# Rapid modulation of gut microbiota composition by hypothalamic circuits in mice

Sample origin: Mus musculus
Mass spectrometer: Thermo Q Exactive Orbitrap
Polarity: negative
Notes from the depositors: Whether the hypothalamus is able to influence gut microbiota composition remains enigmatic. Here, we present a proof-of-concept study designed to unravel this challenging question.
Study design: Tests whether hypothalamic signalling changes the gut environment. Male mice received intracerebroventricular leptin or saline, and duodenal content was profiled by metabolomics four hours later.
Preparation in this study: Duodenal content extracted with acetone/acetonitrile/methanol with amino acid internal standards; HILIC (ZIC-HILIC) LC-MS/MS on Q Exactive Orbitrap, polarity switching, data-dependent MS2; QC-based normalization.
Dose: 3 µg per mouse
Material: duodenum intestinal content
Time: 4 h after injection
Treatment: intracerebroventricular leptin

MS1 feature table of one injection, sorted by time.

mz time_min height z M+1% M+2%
188.8957 19.81 5.4e4 - - -
265.9507 19.81 5.4e4 - - -
178.9215 19.81 5.0e4 - - -
221.9035 19.81 3.4e4 - - -
217.8781 19.81 2.6e4 - - -
91.0276 19.87 4.4e5 - - -
241.8994 19.87 4.4e5 - - -
146.9611 19.87 4.4e4 - - -
239.9039 19.87 4.0e4 - - -
164.9486 19.87 3.2e4 - - -
148.0451 19.92 5.7e5 - - -
209.0674 19.92 4.7e5 - - -
164.0728 19.92 3.9e5 - - -
116.0730 19.92 2.9e5 - - -
195.0519 19.92 2.7e5 - - -
123.0629 19.92 1.5e5 - - -
219.0152 19.92 1.3e5 - - -
74.0250 19.92 1.2e5 - - -
154.0588 19.92 7.5e4 - - -
114.0574 19.92 7.5e4 - - -
245.8949 19.92 7.0e4 - - -
113.0258 19.92 5.9e4 - - -
174.0419 19.92 5.7e4 - - -
215.1406 19.92 3.1e4 - - -
90.9816 19.97 4.0e5 - - -
215.8810 19.97 9.0e4 - - -
326.9037 19.97 5.4e4 - - -
116.9086 19.97 4.8e4 - - -
170.9456 19.97 4.6e4 - - -
186.8985 20.03 1.9e5 - - -
423.2755 20.03 8.8e4 - - -
118.9054 20.03 4.4e4 - - -
216.8776 20.08 8.2e5 - - -
112.0418 20.08 6.1e4 - - -
146.9732 20.08 5.1e4 - - -
90.9114 20.08 4.7e4 - - -
161.0468 20.13 1.3e5 - - -
225.0001 20.13 8.2e4 - - -
91.9908 20.13 8.2e4 - - -
179.0574 20.13 7.3e4 - - -
84.9913 20.13 4.0e4 - - -
91.0274 20.19 4.5e5 - - -
255.8223 20.19 1.6e5 - - -
190.8596 20.19 1.1e5 - - -
163.8740 20.19 7.8e4 - - -
165.8377 20.19 4.6e4 - - -
191.8631 20.19 4.1e4 - - -
178.9784 20.19 3.9e4 - - -
227.1409 20.19 3.4e4 - - -
68.9958 20.24 3.1e5 - - -
213.8839 20.24 1.1e5 - - -
115.0414 20.24 6.4e4 - - -
228.9829 20.24 6.1e4 - - -
210.8680 20.24 5.3e4 - - -
295.2281 20.24 4.4e4 - - -
401.2913 20.24 4.1e4 - - -
240.9025 20.24 3.9e4 - - -
354.9577 20.24 2.8e4 - - -
189.9326 20.29 1.1e5 - - -
172.8689 20.29 8.0e4 - - -
186.8651 20.29 7.8e4 - - -
276.9239 20.29 5.9e4 - - -
198.9084 20.29 5.4e4 - - -
327.9215 20.35 7.3e4 - - -
162.9836 20.35 3.6e4 - - -
243.0627 20.35 3.4e4 - - -
155.0474 20.35 3.2e4 - - -
191.9472 20.40 4.6e5 - - -
146.9629 20.40 1.3e5 - - -
181.9186 20.40 1.2e5 - - -
113.0007 20.40 5.2e4 - - -
115.0163 20.40 5.0e4 - - -
348.9411 20.40 4.9e4 - - -
88.0046 20.40 4.2e4 - - -
327.0950 20.40 3.9e4 - - -
372.9018 20.45 6.7e4 - - -
156.0678 20.45 6.7e4 - - -
321.9046 20.45 6.4e4 - - -
183.9156 20.45 4.2e4 - - -
108.0136 20.45 3.3e4 - - -
154.0589 20.45 2.5e4 - - -
208.9369 20.51 2.0e5 - - -
235.9727 20.51 8.7e4 - - -
188.9727 20.51 4.4e4 - - -
236.9537 20.51 4.3e4 - - -
249.9051 20.51 4.2e4 - - -
152.9972 20.51 4.2e4 - - -
388.8753 20.51 3.9e4 - - -
208.9543 20.51 3.1e4 - - -
90.9812 20.56 4.8e5 - - -
242.9437 20.56 2.9e5 - - -
164.9284 20.56 2.0e5 - - -
218.9830 20.56 1.9e5 - - -
304.9142 20.56 1.4e5 - - -
310.9313 20.56 1.1e5 - - -
286.9697 20.56 8.4e4 - - -
119.0362 20.56 4.7e4 - - -
141.0319 20.56 3.6e4 - - -
225.9272 20.62 3.4e5 - - -
183.8494 20.62 7.1e4 - - -
232.9151 20.62 5.5e4 - - -
132.0680 20.62 5.3e4 - - -
210.9325 20.62 3.8e4 - - -
185.8461 20.62 3.4e4 - - -
259.9336 20.67 1.6e5 - - -
178.9501 20.67 7.2e4 - - -
229.0059 20.67 6.7e4 - - -
320.8868 20.67 6.3e4 - - -
187.0986 20.67 5.5e4 - - -
192.0676 20.67 4.5e4 - - -
166.9255 20.72 5.9e4 - - -
116.0729 20.72 5.0e4 - - -
91.0976 20.72 4.6e4 - - -
128.8794 20.72 4.2e4 - - -
135.9723 20.72 3.8e4 - - -
68.9958 20.78 2.9e5 - - -
94.0122 20.78 7.6e4 - - -
130.0635 20.78 4.2e4 - - -
190.0553 20.78 3.9e4 - - -
154.0635 20.78 3.6e4 - - -
126.0211 20.83 5.1e4 - - -
130.9935 20.83 4.5e4 - - -
378.9184 20.83 3.5e4 - - -
172.0990 20.83 3.1e4 - - -
228.9992 20.88 1.7e5 - - -
235.9266 20.88 7.6e4 - - -
315.8339 20.88 4.7e4 - - -
127.0527 20.88 4.7e4 - - -
303.9599 20.88 4.6e4 - - -
241.9166 20.88 2.5e4 - - -
68.9959 20.94 3.0e5 - - -
182.9995 20.94 5.3e4 - - -
177.0417 20.99 2.7e4 - - -
90.9812 21.05 4.6e5 - - -
146.9732 21.05 5.4e4 - - -
175.0259 21.10 4.0e4 - - -
467.3021 21.10 3.1e4 - - -
269.0886 21.10 2.9e4 - - -
90.9802 21.15 2.5e5 - - -
162.9835 21.15 4.8e4 - - -
146.9246 21.15 4.5e4 - - -
114.9912 21.15 4.5e4 - - -
69.0095 21.15 4.4e4 - - -
82.9467 21.15 3.4e4 - - -
185.8464 21.21 3.2e4 - - -
91.0137 21.26 1.3e5 - - -
143.0725 21.31 4.2e4 - - -
138.0322 21.31 2.7e4 - - -
209.9198 21.37 3.6e4 - - -
148.9813 21.37 3.5e4 - - -
258.9157 21.42 1.2e5 - - -
240.9026 21.42 4.4e4 - - -
241.9899 21.42 4.3e4 - - -
243.0100 21.42 3.3e4 - - -
299.9312 21.42 2.4e4 - - -
195.0519 21.47 2.6e5 - - -
88.0413 21.47 2.0e5 - - -
91.9907 21.47 5.2e4 - - -
217.8782 21.47 5.2e4 - - -
94.9726 21.47 4.8e4 - - -
160.0627 21.47 4.0e4 - - -
187.9352 21.47 3.6e4 - - -
226.9096 21.47 3.2e4 - - -
73.9708 21.53 4.2e4 - - -
118.0242 21.53 4.1e4 - - -
170.8850 21.53 3.3e4 - - -
197.8088 21.58 4.1e5 - - -
68.9959 21.58 3.3e5 - - -
257.8194 21.58 3.1e5 - - -
195.8117 21.58 3.1e5 - - -
199.8058 21.58 2.3e5 - - -
259.8161 21.58 1.1e5 - - -
248.0780 21.58 4.4e4 - - -
227.1408 21.58 4.3e4 - - -
236.0056 21.58 3.4e4 - - -
191.8625 21.58 3.1e4 - - -
137.0468 21.63 4.1e4 - - -
450.2867 21.63 2.6e4 - - -
197.8530 21.69 7.1e4 - - -
146.9733 21.69 6.0e4 - - -
177.9068 21.69 4.6e4 - - -
311.2231 21.69 3.5e4 - - -
138.8616 21.69 2.4e4 - - -
75.0090 21.74 4.8e5 - - -
313.2387 21.74 8.1e4 - - -
131.0727 21.74 6.9e4 - - -
125.0257 21.74 5.9e4 - - -
119.0362 21.74 5.7e4 - - -
154.0635 21.74 5.1e4 - - -
82.9467 21.74 3.8e4 - - -
172.9423 21.74 3.1e4 - - -
148.0451 21.79 3.1e5 - - -
209.0674 21.79 2.8e5 - - -
229.0062 21.79 7.1e4 - - -
113.0258 21.79 5.4e4 - - -
114.0574 21.79 5.1e4 - - -
191.8630 21.79 4.4e4 - - -
159.0675 21.79 4.4e4 - - -
181.0730 21.79 2.9e4 - - -
174.8295 21.79 2.6e4 - - -
